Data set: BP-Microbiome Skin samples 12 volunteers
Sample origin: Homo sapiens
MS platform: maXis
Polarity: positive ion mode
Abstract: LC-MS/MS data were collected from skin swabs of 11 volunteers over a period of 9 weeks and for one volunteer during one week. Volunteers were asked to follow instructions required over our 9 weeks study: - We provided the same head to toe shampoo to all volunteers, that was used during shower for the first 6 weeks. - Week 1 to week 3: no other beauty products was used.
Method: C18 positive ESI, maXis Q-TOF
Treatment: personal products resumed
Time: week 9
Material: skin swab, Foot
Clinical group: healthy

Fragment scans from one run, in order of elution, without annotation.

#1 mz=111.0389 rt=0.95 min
74.977 21
78.001 37
87.004 100
88.025 25
91.027 23
96.008 24
97.035 25
98.981 10
99.013 20
100.012 17
100.036 22

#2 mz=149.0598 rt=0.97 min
113.964 26
149.058 100

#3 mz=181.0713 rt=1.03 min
97.968 59
105.032 24
105.070 51
106.075 25
110.941 30
123.135 35
131.976 46
136.950 15
137.085 17
140.931 19
141.957 25
147.037 25
156.188 19
157.990 25
159.968 100
163.065 23
163.934 25
177.979 46
181.073 53

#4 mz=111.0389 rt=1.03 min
87.000 49
88.027 76
88.079 29
93.994 34
96.008 69
97.031 100
99.018 75
111.039 82

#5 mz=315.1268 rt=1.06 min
122.096 100
149.060 41
150.058 35
157.081 40
168.099 29
197.031 32
239.138 47
245.189 21
252.015 28
254.781 23
255.118 37
263.198 34
270.063 30

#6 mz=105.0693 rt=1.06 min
78.178 3
105.070 100

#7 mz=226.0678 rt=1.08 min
122.083 61
123.105 40
148.112 82
149.060 84
149.093 55
150.100 48
167.069 92
178.144 81
186.945 68
201.979 91
207.136 100
208.095 62
209.117 52
209.146 48
211.093 88
223.057 91
226.066 44

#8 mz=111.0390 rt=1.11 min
87.002 35
88.023 33
96.010 39
97.029 28
99.013 100
100.028 10

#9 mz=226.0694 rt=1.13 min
112.037 59
125.055 34
127.111 100
139.115 21
149.059 80
163.090 39
167.118 44
179.146 33
182.058 51
182.087 28
182.982 38
209.120 17
209.152 59
211.091 60
211.912 44
226.066 38

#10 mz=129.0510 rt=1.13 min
110.020 100
111.080 82

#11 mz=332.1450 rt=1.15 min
105.031 39
149.058 100
151.041 28
151.066 42
171.115 44
185.158 33
188.085 23
201.078 30
217.062 34
224.050 31
226.096 35
243.917 22
261.038 25
274.122 32
283.007 22
311.024 34
311.284 37
314.903 16
316.019 37

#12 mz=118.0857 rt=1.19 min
76.036 18
118.086 100

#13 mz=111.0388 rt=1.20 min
87.003 94
88.022 58
92.985 37
96.006 100
97.035 44
99.012 50
100.072 20
105.015 71
108.893 28
111.042 46

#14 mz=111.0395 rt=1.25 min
87.004 36
88.022 100
94.033 39
96.009 42
99.015 37
105.011 31

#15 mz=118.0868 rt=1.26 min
90.947 33
98.981 32
118.088 100

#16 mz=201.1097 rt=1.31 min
90.053 33
95.084 19
128.949 46
141.960 31
148.809 30
157.114 52
159.970 100
167.072 53
177.987 58
178.970 25
184.982 40
196.066 37

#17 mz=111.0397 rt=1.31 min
77.997 92
79.018 97
88.023 100
97.025 85
99.013 99
105.011 81
109.032 82

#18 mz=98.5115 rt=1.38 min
97.029 35
98.512 100

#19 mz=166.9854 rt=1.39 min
83.048 24
106.968 100
131.068 95
142.961 90
144.962 97
149.023 95
149.968 36
151.104 98
166.982 100

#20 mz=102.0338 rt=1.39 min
79.017 41
88.022 100
91.029 40
97.028 41

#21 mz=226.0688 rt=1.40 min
105.038 47
114.091 95
114.108 13
115.092 41
124.075 32
163.143 47
207.064 49
210.055 54
226.070 100

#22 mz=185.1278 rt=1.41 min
114.051 53
118.965 52
125.984 63
126.091 100
127.039 42
142.953 41
151.063 50
159.970 49
161.970 50
166.063 58
170.060 41
185.125 71

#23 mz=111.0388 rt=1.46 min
88.025 76
89.011 76
90.953 70
91.027 84
96.007 56
99.013 89
99.109 22
108.021 86
109.023 100

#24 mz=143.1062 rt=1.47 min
81.925 3
84.956 27
85.064 37
95.871 20
114.970 7
115.053 31
125.096 100
126.098 25
126.948 28
143.109 92

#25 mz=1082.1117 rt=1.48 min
112.986 18
144.080 100
145.084 9
145.993 10
146.170 9
159.066 44
161.109 68
162.114 12
233.090 13
249.073 9
338.861 10
358.116 7
472.105 15
489.875 12
574.940 7
615.809 8
646.082 12
665.626 8
673.212 9
689.088 6
723.227 12
725.024 7
797.957 12
802.703 13
876.083 10
879.064 9
900.398 11
922.000 7
942.564 12
944.958 9
948.420 14
955.289 10
1008.986 8
1021.928 9
1057.948 10
1074.559 8

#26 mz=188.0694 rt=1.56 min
118.066 100
119.062 55
126.957 37
127.091 39
146.077 34
147.047 33
147.945 34
163.969 26
170.060 42
188.068 64

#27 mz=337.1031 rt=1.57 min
160.934 5
167.815 11
191.083 26
200.123 18
221.022 22
225.110 42
241.103 38
269.054 44
282.082 43
296.898 43
299.026 50
301.102 34
310.183 38
314.149 29
319.268 20
319.868 18
337.108 100

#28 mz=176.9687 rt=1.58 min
113.960 35
124.997 26
128.952 100
130.044 26
136.069 35
141.969 39
143.098 38
147.983 18
154.037 39
157.998 52
158.957 40
159.063 18
159.967 65

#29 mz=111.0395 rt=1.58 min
79.013 62
88.024 72
90.005 39
96.008 100
96.884 58
97.025 69
99.016 57
99.042 46
100.032 58

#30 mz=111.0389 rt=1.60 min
87.003 100
88.949 30
96.010 50
98.028 48
100.099 23

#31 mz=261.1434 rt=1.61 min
84.044 36
86.101 48
125.093 51
132.106 55
139.923 5
167.105 40
181.048 34
188.042 37
209.137 37
209.158 48
213.112 55
216.053 22
244.120 100
247.038 41

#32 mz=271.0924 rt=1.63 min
110.074 47
113.975 35
114.053 47
133.104 44
139.087 31
142.047 39
163.087 8
181.096 38
183.076 36
184.083 34
185.112 24
189.164 28
193.133 39
196.061 33
213.112 39
229.079 100
229.115 38
229.137 53
230.080 15
254.049 57
271.092 46

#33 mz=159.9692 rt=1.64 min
82.936 22
88.932 28
97.977 34
99.050 33
113.094 27
114.934 28
118.082 54
123.113 24
141.094 24
141.959 50
144.083 100
144.813 8
146.012 10
152.074 3
159.967 78

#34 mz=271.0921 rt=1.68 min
119.088 32
122.129 16
122.149 13
142.045 47
175.111 44
183.073 41
195.196 54
211.189 35
215.005 40
217.904 46
228.118 40
229.082 98
229.116 30
230.077 31
271.090 100

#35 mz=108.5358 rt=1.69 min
87.003 45
90.945 15
97.512 61
97.560 9
97.627 11
98.012 29
98.512 100
100.691 10

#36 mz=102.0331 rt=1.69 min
84.960 37
88.023 100
89.879 17
89.943 11

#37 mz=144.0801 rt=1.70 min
84.958 32
102.052 17
106.980 21
107.087 13
116.967 35
117.073 16
125.099 15
125.158 8
138.991 11
144.081 100

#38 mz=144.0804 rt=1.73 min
84.965 10
100.010 8
102.968 12
116.060 6
125.094 25
126.925 8
126.957 11
144.079 100

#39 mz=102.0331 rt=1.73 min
79.019 36
88.022 100
97.027 38

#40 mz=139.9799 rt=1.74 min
79.022 35
79.960 41
84.959 47
97.066 88
102.968 45
111.044 36
116.963 34
119.067 18
121.038 56
139.981 100
